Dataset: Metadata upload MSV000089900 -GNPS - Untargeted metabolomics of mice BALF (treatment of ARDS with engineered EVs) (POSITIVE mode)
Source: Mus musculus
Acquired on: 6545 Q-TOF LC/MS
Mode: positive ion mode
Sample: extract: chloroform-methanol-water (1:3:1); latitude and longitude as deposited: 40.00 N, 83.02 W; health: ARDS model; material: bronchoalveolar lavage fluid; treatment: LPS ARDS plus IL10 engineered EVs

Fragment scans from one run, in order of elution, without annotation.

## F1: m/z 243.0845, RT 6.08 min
vs (over 60%): [243.0835]
m (5 to 25%): [84.9601, 85.0266, 109.0988, 129.0508, 134.9445, 153.0219, 166.9397, 167.9051, 172.9307, 178.8870, 192.9390, 206.9381, 210.9076, 210.9647, 213.2419, 224.9340, 225.0366]
w (up to 5%): [83.0102, 110.9736, 147.0065, 148.9642, 178.9318, 190.9386, 211.0631, 211.1694, 211.8827, 224.9120]

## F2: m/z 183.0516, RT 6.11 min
vs (over 60%): [136.9314]
s (25 to 60%): [68.9809, 118.9210, 139.0615]
m (5 to 25%): [52.9982, 74.9313, 84.9559, 86.9676, 97.0125, 103.0146, 118.9640, 118.9809, 133.0246, 146.9156, 147.0394, 150.8750, 150.9865, 151.0306, 152.9173, 165.0406]
w (up to 5%): [69.0673, 98.9760, 108.9622, 122.9590, 130.9574, 135.0211, 136.9677, 152.9596]

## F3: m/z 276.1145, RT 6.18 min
vs (over 60%): [276.1136]
m (5 to 25%): [200.0933, 243.8474, 244.0869]
w (up to 5%): [153.0485, 229.1039, 230.9380, 231.8429, 243.9441, 244.9887, 257.9117, 259.0029]

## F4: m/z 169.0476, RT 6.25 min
vs (over 60%): [136.9313]
s (25 to 60%): [118.9200]
m (5 to 25%): [119.0106, 138.0444]
w (up to 5%): [56.9667, 60.9858, 74.9998, 84.9595, 89.0003, 90.9485, 97.0120, 109.0108, 122.9513, 133.0228, 138.9791]

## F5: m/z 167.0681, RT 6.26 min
vs (over 60%): [84.9603, 88.9521, 120.9543]
s (25 to 60%): [105.0122]
m (5 to 25%): [56.9632, 76.9292, 100.9548, 100.9893, 104.9498, 106.9763, 116.9308, 122.9635, 132.9455, 134.9369, 136.9826, 148.9396]
w (up to 5%): [74.9283, 84.9881, 85.0031, 132.0256, 134.9606, 148.9613, 149.0009]

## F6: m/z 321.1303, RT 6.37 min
vs (over 60%): [233.0695, 277.0965, 321.1260]
s (25 to 60%): [189.0433, 303.1416]
m (5 to 25%): [80.9465, 124.9905, 133.0682, 145.0181, 215.0625, 245.1030, 257.1002, 259.0829, 289.1255, 303.1056]
w (up to 5%): [56.9633, 182.9424, 220.8683, 231.0541, 233.2092, 233.8925, 235.8859, 270.8868, 274.8938, 277.1581, 277.2222, 304.1294, 304.3781]

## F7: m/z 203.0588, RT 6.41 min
vs (over 60%): [84.9596, 152.9794]
s (25 to 60%): [134.9440, 166.9957]
m (5 to 25%): [56.9639, 73.0283, 74.9283, 88.9653, 100.9918, 102.9702, 115.0075, 120.9548, 122.9680, 125.0591, 128.9476, 128.9849, 136.9814, 138.9643, 153.9451, 157.0537, 170.9910]
w (up to 5%): [60.9874, 82.9461, 83.0135, 124.9407, 135.9355, 154.9864, 170.8546]

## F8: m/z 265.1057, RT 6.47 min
vs (over 60%): [265.1068]
s (25 to 60%): [84.9595]
m (5 to 25%): [73.0271, 98.9761, 110.9737, 121.0988, 134.9417, 147.0163, 170.9253, 176.9015, 177.0868, 177.9039, 214.9407, 216.9198, 218.9427, 218.9590, 228.9211, 233.0284]
w (up to 5%): [84.9881, 85.0072, 110.9836, 128.0719, 180.9597, 188.1093, 188.1353, 190.7946, 218.9974]

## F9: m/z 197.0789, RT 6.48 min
vs (over 60%): [123.0408]
s (25 to 60%): [71.0112, 84.9601, 119.0109, 134.9164, 136.9298, 155.0225, 197.0781]
m (5 to 25%): [116.9312, 118.9649, 130.9345, 132.9005, 132.9859, 134.9755, 139.0737, 146.9619, 147.0064, 164.9386, 164.9701, 178.9791, 179.0162, 179.0377]
w (up to 5%): [119.0674, 132.9335, 147.0276, 155.0703, 178.9939]

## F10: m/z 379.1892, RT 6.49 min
vs (over 60%): [347.1621, 379.1917]
s (25 to 60%): [303.1429]
m (5 to 25%): [233.0702, 287.0769, 289.1214, 291.1404, 326.8782, 333.1541, 342.9059, 361.1638]
w (up to 5%): [143.0025, 188.9187, 204.8909, 204.9793, 205.0800, 233.0245, 266.9264, 280.8667, 280.9137, 282.8788, 306.8467, 315.0724, 315.1001, 329.8198, 347.1212, 360.8940, 372.0704]

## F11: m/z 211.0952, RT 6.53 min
vs (over 60%): [84.9587, 134.9693]
s (25 to 60%): [80.9488, 82.9604, 82.9946, 121.0617, 123.0389, 139.0072, 146.9566, 160.9623, 165.0387, 172.9326, 178.9541, 192.9371]
m (5 to 25%): [62.9811, 80.9597, 84.9945, 121.0745, 160.9772, 164.9426, 174.8788, 180.9907, 192.9708, 211.0943]
w (up to 5%): [135.0010, 146.9939, 167.0632, 172.9809]

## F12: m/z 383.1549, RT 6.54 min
vs (over 60%): [171.0629, 365.1422]
s (25 to 60%): [53.0000, 83.0095, 112.0489, 142.0594, 155.0695, 200.1028, 275.1108]
m (5 to 25%): [84.0178, 98.0352, 113.0570, 127.0350, 139.0789, 141.0506, 156.0751, 217.1012, 228.0930, 245.0964, 278.1481, 314.8558, 319.1115, 319.1342, 321.1241, 321.1492, 336.8045, 347.1273, 364.9203]
